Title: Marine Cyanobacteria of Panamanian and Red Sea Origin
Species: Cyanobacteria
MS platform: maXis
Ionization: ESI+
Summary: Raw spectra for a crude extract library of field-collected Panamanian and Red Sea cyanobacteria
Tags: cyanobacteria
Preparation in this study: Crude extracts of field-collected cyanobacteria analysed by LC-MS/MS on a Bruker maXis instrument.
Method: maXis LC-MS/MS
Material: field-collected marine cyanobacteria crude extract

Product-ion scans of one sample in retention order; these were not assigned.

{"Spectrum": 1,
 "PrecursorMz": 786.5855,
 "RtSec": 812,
 "ms2": {"235.098": 22,"464.263": 19,"674.457": 24,"677.420": 44,"678.419": 39,"678.453": 19,"679.448": 28,"729.529": 20,"784.571": 49,"786.587": 100}}

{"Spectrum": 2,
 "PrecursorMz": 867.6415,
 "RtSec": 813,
 "ms2": {"323.117": 59,"362.160": 100,"509.306": 37,"519.374": 43,"533.259": 45,"593.279": 99,"810.592": 36,"812.600": 68,"865.637": 46,"867.635": 71}}

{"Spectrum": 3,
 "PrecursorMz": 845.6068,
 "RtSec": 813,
 "ms2": {"279.087": 15,"297.100": 11,"673.466": 15,"733.490": 11,"734.486": 6,"785.590": 18,"786.593": 6,"842.647": 9,"843.638": 9,"845.613": 100}}

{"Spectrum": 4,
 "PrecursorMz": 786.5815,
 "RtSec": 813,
 "ms2": {"235.098": 17,"279.086": 45,"505.283": 15,"565.295": 17,"674.466": 20,"677.424": 47,"678.451": 25,"730.535": 17,"784.568": 57,"786.587": 100}}

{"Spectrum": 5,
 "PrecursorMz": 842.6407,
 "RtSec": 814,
 "ms2": {"279.087": 100,"297.098": 72,"298.107": 24,"673.465": 48,"733.492": 44,"734.505": 28,"785.590": 76,"786.592": 51,"840.641": 23,"842.653": 71}}

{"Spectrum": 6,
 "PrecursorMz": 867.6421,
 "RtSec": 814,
 "ms2": {"360.146": 37,"362.163": 45,"486.348": 46,"592.268": 40,"593.279": 100,"594.284": 57,"810.593": 47,"812.598": 71,"865.635": 36,"867.653": 64}}

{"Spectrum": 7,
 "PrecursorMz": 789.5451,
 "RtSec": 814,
 "ms2": {"279.086": 13,"548.397": 5,"565.302": 8,"674.464": 5,"677.422": 17,"678.443": 8,"729.530": 5,"786.584": 17,"787.592": 13,"789.549": 100}}

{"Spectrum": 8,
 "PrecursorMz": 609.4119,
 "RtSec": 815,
 "ms2": {"472.887": 4,"591.570": 3,"606.287": 4,"606.879": 4,"609.413": 100}}

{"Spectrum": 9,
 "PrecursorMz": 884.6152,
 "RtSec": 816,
 "ms2": {"284.167": 10,"374.156": 13,"392.168": 9,"547.279": 9,"607.255": 8,"824.601": 14,"881.589": 9,"882.588": 13,"882.663": 10,"884.621": 100}}

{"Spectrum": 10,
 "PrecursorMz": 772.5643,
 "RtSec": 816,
 "ms2": {"194.125": 9,"207.135": 8,"335.221": 29,"391.281": 58,"392.284": 10,"393.291": 7,"519.364": 16,"520.369": 15,"660.447": 11,"772.570": 100}}

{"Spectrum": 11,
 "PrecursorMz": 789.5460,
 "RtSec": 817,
 "ms2": {"235.097": 6,"279.087": 26,"297.098": 8,"617.403": 11,"677.425": 12,"729.527": 17,"730.530": 7,"786.583": 9,"787.588": 6,"789.550": 100}}

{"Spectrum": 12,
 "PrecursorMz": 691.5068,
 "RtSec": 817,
 "ms2": {"384.379": 3,"449.245": 3,"465.246": 4,"467.259": 10,"577.369": 14,"578.374": 3,"579.390": 11,"580.390": 4,"689.492": 37,"691.510": 100}}

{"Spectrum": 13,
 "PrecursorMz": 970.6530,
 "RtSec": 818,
 "ms2": {"354.170": 10,"372.178": 8,"382.165": 7,"383.171": 7,"418.185": 17,"798.511": 6,"910.634": 8,"911.646": 9,"912.660": 8,"970.658": 100}}

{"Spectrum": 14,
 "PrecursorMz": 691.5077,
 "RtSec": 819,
 "ms2": {"449.248": 3,"465.245": 4,"466.243": 2,"467.257": 6,"577.373": 5,"579.386": 14,"580.390": 6,"688.553": 3,"689.496": 17,"691.510": 100}}

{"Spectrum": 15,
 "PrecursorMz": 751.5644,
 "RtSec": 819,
 "ms2": {"236.149": 8,"469.306": 12,"636.443": 13,"709.377": 16,"713.378": 7,"747.570": 13,"748.577": 18,"748.647": 9,"749.665": 11,"751.567": 100}}

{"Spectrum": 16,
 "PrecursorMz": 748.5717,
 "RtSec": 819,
 "ms2": {"475.410": 24,"498.375": 24,"523.324": 35,"635.454": 48,"709.379": 42,"711.388": 28,"745.549": 40,"746.551": 27,"746.595": 48,"748.569": 100}}

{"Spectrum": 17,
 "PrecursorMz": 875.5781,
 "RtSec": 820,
 "ms2": {"209.078": 10,"221.079": 14,"259.097": 15,"277.105": 12,"287.088": 24,"305.101": 27,"323.111": 50,"872.614": 13,"873.618": 13,"875.582": 100}}

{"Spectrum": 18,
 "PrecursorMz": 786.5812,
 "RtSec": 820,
 "ms2": {"207.101": 17,"261.075": 16,"279.086": 100,"297.096": 36,"617.401": 41,"677.422": 26,"729.525": 56,"730.528": 27,"784.568": 18,"786.582": 72}}

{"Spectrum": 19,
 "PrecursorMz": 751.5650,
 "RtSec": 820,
 "ms2": {"236.148": 7,"469.310": 11,"709.383": 11,"711.380": 12,"747.568": 13,"747.667": 6,"748.574": 11,"748.656": 7,"749.585": 10,"751.568": 100}}

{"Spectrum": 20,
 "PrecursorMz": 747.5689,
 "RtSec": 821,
 "ms2": {"116.073": 13,"406.327": 12,"407.337": 11,"469.303": 16,"488.396": 11,"635.446": 22,"709.377": 14,"711.428": 11,"745.559": 17,"747.571": 100}}

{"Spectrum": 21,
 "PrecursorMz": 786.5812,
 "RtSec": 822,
 "ms2": {"207.100": 18,"235.096": 19,"251.091": 16,"279.086": 100,"297.097": 32,"617.401": 32,"677.421": 22,"729.525": 55,"730.529": 27,"786.583": 55}}

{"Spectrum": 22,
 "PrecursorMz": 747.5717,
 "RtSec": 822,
 "ms2": {"230.159": 10,"292.293": 10,"406.325": 14,"469.310": 13,"635.449": 21,"709.375": 34,"744.559": 10,"744.628": 10,"745.542": 23,"747.571": 100}}

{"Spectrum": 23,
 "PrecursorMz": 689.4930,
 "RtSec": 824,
 "ms2": {"353.121": 6,"465.245": 21,"466.248": 4,"533.378": 4,"577.372": 38,"578.374": 16,"579.387": 21,"580.385": 10,"687.350": 4,"689.499": 100}}

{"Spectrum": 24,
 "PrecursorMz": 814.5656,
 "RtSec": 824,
 "ms2": {"123.077": 11,"146.115": 25,"147.128": 11,"280.085": 15,"534.268": 20,"535.269": 44,"536.279": 18,"629.498": 13,"812.632": 36,"814.571": 100}}

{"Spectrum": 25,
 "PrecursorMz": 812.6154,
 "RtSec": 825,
 "ms2": {"146.118": 100,"534.263": 43,"535.273": 92,"536.264": 65,"768.602": 46,"808.683": 43,"809.522": 38,"809.598": 40,"809.661": 52,"810.517": 40}}

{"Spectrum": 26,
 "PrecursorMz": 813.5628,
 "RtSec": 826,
 "ms2": {"146.119": 16,"534.259": 43,"535.267": 100,"536.272": 42,"537.268": 14,"538.276": 9,"705.497": 8,"807.139": 7,"811.609": 10,"813.570": 78}}

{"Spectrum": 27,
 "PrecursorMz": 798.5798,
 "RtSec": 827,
 "ms2": {"272.189": 5,"418.250": 5,"462.206": 7,"574.331": 5,"575.359": 6,"686.460": 15,"792.696": 5,"795.597": 8,"796.599": 7,"798.584": 100}}

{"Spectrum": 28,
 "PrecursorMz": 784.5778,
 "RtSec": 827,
 "ms2": {"205.090": 12,"233.080": 24,"251.091": 23,"261.075": 15,"279.087": 100,"297.097": 51,"617.400": 16,"677.424": 11,"729.525": 34,"784.567": 15}}

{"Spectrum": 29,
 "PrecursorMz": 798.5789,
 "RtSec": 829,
 "ms2": {"417.229": 3,"557.328": 3,"574.333": 7,"630.397": 5,"686.458": 24,"687.460": 10,"743.539": 5,"795.599": 5,"796.647": 4,"798.583": 100}}

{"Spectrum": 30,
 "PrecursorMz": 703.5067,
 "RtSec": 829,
 "ms2": {"164.091": 20,"233.084": 5,"472.360": 6,"479.264": 5,"591.384": 17,"592.384": 8,"593.395": 6,"701.542": 6,"701.619": 6,"703.512": 100}}

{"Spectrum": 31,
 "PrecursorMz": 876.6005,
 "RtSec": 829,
 "ms2": {"533.254": 15,"534.259": 26,"592.269": 18,"593.276": 63,"594.277": 100,"595.278": 29,"872.574": 50,"873.581": 48,"874.583": 18,"876.598": 18}}

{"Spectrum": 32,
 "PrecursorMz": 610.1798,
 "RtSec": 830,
 "ms2": {"149.042": 20,"239.091": 16,"281.050": 19,"285.009": 18,"286.009": 13,"299.060": 19,"355.068": 100,"356.069": 28,"357.066": 16,"610.179": 77}}

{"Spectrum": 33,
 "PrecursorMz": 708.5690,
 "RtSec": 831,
 "ms2": {"164.091": 18,"165.094": 10,"481.264": 12,"592.386": 18,"593.391": 16,"594.397": 15,"704.510": 62,"705.516": 100,"706.524": 26,"708.576": 18}}

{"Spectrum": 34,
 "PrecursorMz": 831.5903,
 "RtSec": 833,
 "ms2": {"146.116": 33,"149.105": 8,"150.128": 14,"589.327": 6,"701.449": 7,"719.469": 11,"720.469": 13,"828.582": 10,"829.650": 8,"831.593": 100}}

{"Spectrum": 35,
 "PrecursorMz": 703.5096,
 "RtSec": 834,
 "ms2": {"164.092": 1,"367.134": 1,"461.248": 1,"479.260": 9,"480.263": 2,"535.323": 1,"591.386": 31,"592.388": 9,"593.390": 2,"703.510": 100}}

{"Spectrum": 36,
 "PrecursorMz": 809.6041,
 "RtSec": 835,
 "ms2": {"130.159": 19,"307.080": 10,"527.345": 11,"534.264": 22,"535.268": 47,"536.268": 19,"551.391": 13,"703.503": 11,"807.550": 13,"809.605": 100}}

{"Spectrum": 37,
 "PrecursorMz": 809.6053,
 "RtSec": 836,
 "ms2": {"128.107": 17,"130.158": 21,"146.120": 8,"253.068": 7,"325.092": 8,"534.258": 16,"535.266": 42,"536.268": 11,"703.515": 9,"809.602": 100}}

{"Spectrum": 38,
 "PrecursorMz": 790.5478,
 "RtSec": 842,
 "ms2": {"122.095": 8,"123.092": 10,"123.110": 5,"128.106": 100,"128.143": 6,"129.106": 12,"130.116": 5,"130.158": 21,"495.259": 10,"664.453": 8}}

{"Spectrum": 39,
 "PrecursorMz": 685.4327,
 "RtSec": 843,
 "ms2": {"149.134": 1,"685.436": 100}}

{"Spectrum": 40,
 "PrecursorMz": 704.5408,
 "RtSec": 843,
 "ms2": {"188.106": 11,"190.122": 17,"245.118": 10,"286.144": 24,"287.146": 12,"304.152": 23,"322.163": 31,"350.158": 15,"592.388": 13,"704.543": 100}}

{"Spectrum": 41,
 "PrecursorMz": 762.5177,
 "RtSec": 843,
 "ms2": {"439.202": 16,"495.264": 92,"496.268": 29,"551.326": 67,"552.331": 28,"607.392": 51,"663.452": 100,"664.456": 71,"665.459": 20,"725.375": 21}}

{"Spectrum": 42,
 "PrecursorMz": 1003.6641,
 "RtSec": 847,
 "ms2": {"338.104": 10,"349.125": 12,"359.113": 11,"377.120": 45,"395.126": 12,"943.652": 21,"999.695": 22,"1000.698": 63,"1001.703": 49,"1003.668": 100}}

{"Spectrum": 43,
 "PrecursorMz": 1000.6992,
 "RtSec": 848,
 "ms2": {"331.113": 20,"359.176": 20,"377.125": 46,"388.174": 19,"395.134": 17,"507.272": 17,"943.649": 35,"997.693": 28,"998.701": 38,"1000.700": 100}}

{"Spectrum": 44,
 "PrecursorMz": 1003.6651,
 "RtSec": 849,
 "ms2": {"337.117": 11,"339.278": 11,"377.118": 18,"943.648": 28,"944.653": 14,"999.695": 20,"999.863": 12,"1000.697": 55,"1001.711": 41,"1003.666": 100}}

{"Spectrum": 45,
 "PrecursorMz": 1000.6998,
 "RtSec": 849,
 "ms2": {"305.139": 12,"349.130": 14,"359.112": 11,"377.123": 23,"416.174": 9,"451.191": 13,"945.652": 14,"997.712": 12,"998.686": 32,"1000.697": 100}}

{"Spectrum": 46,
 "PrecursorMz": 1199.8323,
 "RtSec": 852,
 "ms2": {"404.082": 6,"537.391": 100,"538.397": 26,"539.389": 9,"540.392": 4,"663.442": 4,"685.433": 21,"686.433": 8,"1199.837": 12}}
